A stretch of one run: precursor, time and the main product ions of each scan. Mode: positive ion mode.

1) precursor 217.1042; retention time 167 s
(101.0569 m/z, 36)
(110.1036 m/z, 36)
(116.0602 m/z, 23)
(155.0649 m/z, 37)
(165.0328 m/z, 43)
(172.0990 m/z, 32)
(173.0884 m/z, 40)
(174.0788 m/z, 24)
(175.0875 m/z, 36)
(188.0800 m/z, 28)
(189.0916 m/z, 28)
(199.1684 m/z, 22)
(199.9519 m/z, 22)
(217.1033 m/z, 100)

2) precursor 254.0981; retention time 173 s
(87.0410 m/z, 56)
(97.0644 m/z, 31)
(160.9897 m/z, 29)
(167.0179 m/z, 25)
(172.0944 m/z, 56)
(173.1046 m/z, 28)
(175.0954 m/z, 34)
(194.0881 m/z, 34)
(195.1381 m/z, 93)
(205.9642 m/z, 26)
(209.0597 m/z, 28)
(212.8594 m/z, 25)
(234.9540 m/z, 48)
(254.0979 m/z, 100)

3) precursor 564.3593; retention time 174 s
(133.0829 m/z, 93)
(177.1069 m/z, 75)
(227.0653 m/z, 81)
(254.0987 m/z, 70)
(267.1596 m/z, 93)
(286.8827 m/z, 82)
(295.1981 m/z, 79)
(321.9225 m/z, 84)
(351.1780 m/z, 79)
(380.0453 m/z, 71)
(537.6682 m/z, 70)
(548.3269 m/z, 100)
(549.3423 m/z, 73)
(560.6331 m/z, 77)

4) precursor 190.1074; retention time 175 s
(87.0426 m/z, 58)
(98.9537 m/z, 30)
(107.9285 m/z, 31)
(130.0896 m/z, 36)
(139.9864 m/z, 22)
(148.9745 m/z, 36)
(149.9563 m/z, 32)
(155.1120 m/z, 30)
(162.1090 m/z, 32)
(171.9583 m/z, 27)
(172.9581 m/z, 28)
(173.0104 m/z, 30)
(173.9845 m/z, 29)
(190.1096 m/z, 100)

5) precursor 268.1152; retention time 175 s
(85.1143 m/z, 14)
(109.1006 m/z, 12)
(115.9554 m/z, 12)
(134.0186 m/z, 13)
(161.0893 m/z, 11)
(172.0961 m/z, 13)
(173.0550 m/z, 12)
(173.0931 m/z, 12)
(186.1100 m/z, 24)
(189.0875 m/z, 11)
(203.1439 m/z, 11)
(231.1349 m/z, 13)
(246.1640 m/z, 15)
(268.1115 m/z, 100)

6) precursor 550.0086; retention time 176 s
(115.9768 m/z, 37)
(133.0813 m/z, 36)
(263.9172 m/z, 42)
(310.8696 m/z, 37)
(321.1278 m/z, 41)
(355.1869 m/z, 39)
(435.1001 m/z, 38)
(442.6880 m/z, 46)
(496.2481 m/z, 39)
(526.9912 m/z, 100)
(527.0414 m/z, 39)
(533.9919 m/z, 38)
(547.3294 m/z, 63)
(547.3781 m/z, 43)

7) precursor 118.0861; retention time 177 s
(96.0059 m/z, 30)
(118.0860 m/z, 100)

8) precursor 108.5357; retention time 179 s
(87.0119 m/z, 46)
(89.9683 m/z, 56)
(98.0108 m/z, 100)

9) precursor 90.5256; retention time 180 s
(87.0045 m/z, 38)
(88.0208 m/z, 100)

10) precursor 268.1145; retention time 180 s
(97.1017 m/z, 17)
(101.0590 m/z, 21)
(163.0394 m/z, 12)
(165.0687 m/z, 16)
(167.0232 m/z, 16)
(172.0968 m/z, 26)
(174.0974 m/z, 18)
(186.1118 m/z, 23)
(187.1156 m/z, 19)
(188.1157 m/z, 13)
(194.0815 m/z, 13)
(249.1461 m/z, 19)
(250.9528 m/z, 16)
(268.1168 m/z, 100)

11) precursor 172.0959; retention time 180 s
(87.0416 m/z, 68)
(108.0215 m/z, 57)
(109.0986 m/z, 100)
(116.1096 m/z, 89)
(127.1116 m/z, 71)
(130.9640 m/z, 71)
(134.9384 m/z, 67)
(135.0816 m/z, 59)
(148.0177 m/z, 79)
(154.9364 m/z, 61)
(172.0963 m/z, 69)

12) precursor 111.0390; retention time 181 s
(77.9978 m/z, 86)
(87.0045 m/z, 96)
(97.0312 m/z, 78)
(98.9894 m/z, 27)
(99.0105 m/z, 100)
(99.0408 m/z, 55)
(99.0863 m/z, 10)
(100.0304 m/z, 82)
(102.9422 m/z, 68)
(108.9574 m/z, 83)

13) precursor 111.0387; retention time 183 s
(88.0235 m/z, 44)
(98.5122 m/z, 100)

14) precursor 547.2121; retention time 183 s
(200.0728 m/z, 17)
(201.0074 m/z, 17)
(241.9465 m/z, 18)
(268.1255 m/z, 21)
(317.0723 m/z, 21)
(338.0010 m/z, 18)
(437.7992 m/z, 16)
(452.0385 m/z, 20)
(453.8790 m/z, 18)
(525.0759 m/z, 18)
(526.9853 m/z, 36)
(527.9907 m/z, 18)
(528.4842 m/z, 22)
(547.2200 m/z, 100)

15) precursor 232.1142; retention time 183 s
(87.0452 m/z, 14)
(130.0827 m/z, 41)
(172.0953 m/z, 100)
(186.1467 m/z, 35)
(191.1514 m/z, 49)
(192.9696 m/z, 54)
(207.0068 m/z, 36)
(217.1083 m/z, 39)

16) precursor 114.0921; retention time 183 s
(91.5382 m/z, 49)
(114.0918 m/z, 100)

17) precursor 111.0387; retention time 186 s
(79.0176 m/z, 31)
(83.0273 m/z, 17)
(89.9720 m/z, 15)
(96.0117 m/z, 76)
(97.0311 m/z, 100)
(99.0141 m/z, 66)

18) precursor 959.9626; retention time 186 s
(385.0102 m/z, 34)
(395.4834 m/z, 36)
(424.9918 m/z, 46)
(445.8805 m/z, 34)
(477.2407 m/z, 38)
(609.5534 m/z, 26)
(708.9464 m/z, 31)
(717.2222 m/z, 30)
(754.3176 m/z, 30)
(756.7765 m/z, 33)
(807.2180 m/z, 29)
(890.1936 m/z, 32)
(957.9902 m/z, 47)
(959.9559 m/z, 100)

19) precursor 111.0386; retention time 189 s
(87.0064 m/z, 76)
(88.9605 m/z, 46)
(89.0205 m/z, 66)
(91.9610 m/z, 70)
(97.0292 m/z, 61)
(99.0111 m/z, 94)
(102.0326 m/z, 67)
(108.0194 m/z, 100)

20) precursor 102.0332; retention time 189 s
(79.0176 m/z, 100)
(88.0207 m/z, 48)
(97.0273 m/z, 58)

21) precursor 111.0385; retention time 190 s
(88.0198 m/z, 100)
(96.0097 m/z, 75)
(97.0292 m/z, 72)
(99.0190 m/z, 13)

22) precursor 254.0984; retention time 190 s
(87.0471 m/z, 37)
(111.1156 m/z, 35)
(164.0384 m/z, 31)
(172.1011 m/z, 100)
(172.1330 m/z, 12)
(189.0082 m/z, 37)
(194.0786 m/z, 16)
(209.0483 m/z, 16)
(213.9164 m/z, 20)
(229.9954 m/z, 21)
(235.1338 m/z, 18)
(237.9650 m/z, 25)
(239.1655 m/z, 25)
(254.0978 m/z, 63)

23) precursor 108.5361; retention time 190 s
(87.0045 m/z, 79)
(89.9626 m/z, 50)
(90.9471 m/z, 67)
(106.0409 m/z, 100)

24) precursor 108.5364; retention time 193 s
(87.0026 m/z, 100)
(96.0195 m/z, 58)
(98.0149 m/z, 57)
(99.8635 m/z, 27)

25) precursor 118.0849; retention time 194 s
(96.0097 m/z, 21)
(97.0292 m/z, 20)
(99.0031 m/z, 30)
(99.0407 m/z, 16)
(99.9429 m/z, 17)
(108.9283 m/z, 6)
(118.0855 m/z, 100)

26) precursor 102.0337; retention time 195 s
(79.0166 m/z, 27)
(88.0217 m/z, 100)
(90.0154 m/z, 20)
(93.0603 m/z, 17)
(97.0293 m/z, 25)

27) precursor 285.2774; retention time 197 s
(108.0875 m/z, 22)
(135.1115 m/z, 20)
(136.1278 m/z, 29)
(153.1277 m/z, 23)
(160.0553 m/z, 29)
(167.0744 m/z, 24)
(184.1693 m/z, 26)
(191.9933 m/z, 22)
(202.1843 m/z, 25)
(207.9860 m/z, 23)
(225.0865 m/z, 23)
(240.1501 m/z, 19)
(269.2300 m/z, 30)
(285.2750 m/z, 100)

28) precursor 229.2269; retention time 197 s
(97.9949 m/z, 20)
(101.0549 m/z, 17)
(108.0420 m/z, 18)
(155.1070 m/z, 22)
(164.9766 m/z, 18)
(170.9093 m/z, 15)
(184.1690 m/z, 69)
(185.1717 m/z, 23)
(187.0074 m/z, 11)
(192.0897 m/z, 32)
(211.0909 m/z, 26)
(214.1083 m/z, 13)
(217.0884 m/z, 13)
(229.2288 m/z, 100)

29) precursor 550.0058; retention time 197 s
(221.0398 m/z, 53)
(247.0753 m/z, 46)
(247.9259 m/z, 47)
(250.9116 m/z, 52)
(291.1136 m/z, 43)
(378.8989 m/z, 47)
(402.9623 m/z, 47)
(489.0995 m/z, 41)
(526.5208 m/z, 43)
(526.9889 m/z, 100)
(537.9723 m/z, 54)
(539.5134 m/z, 45)
(546.6243 m/z, 60)
(547.1962 m/z, 46)

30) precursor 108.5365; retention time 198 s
(96.0097 m/z, 98)
(100.0165 m/z, 47)
(106.0307 m/z, 100)

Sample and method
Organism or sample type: Homo sapiens
Instrument: maXis
Time: week 0
Material: skin swab, Face
Method: C18 positive ESI, maXis Q-TOF
Treatment: personal products before study
Clinical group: healthy
Title: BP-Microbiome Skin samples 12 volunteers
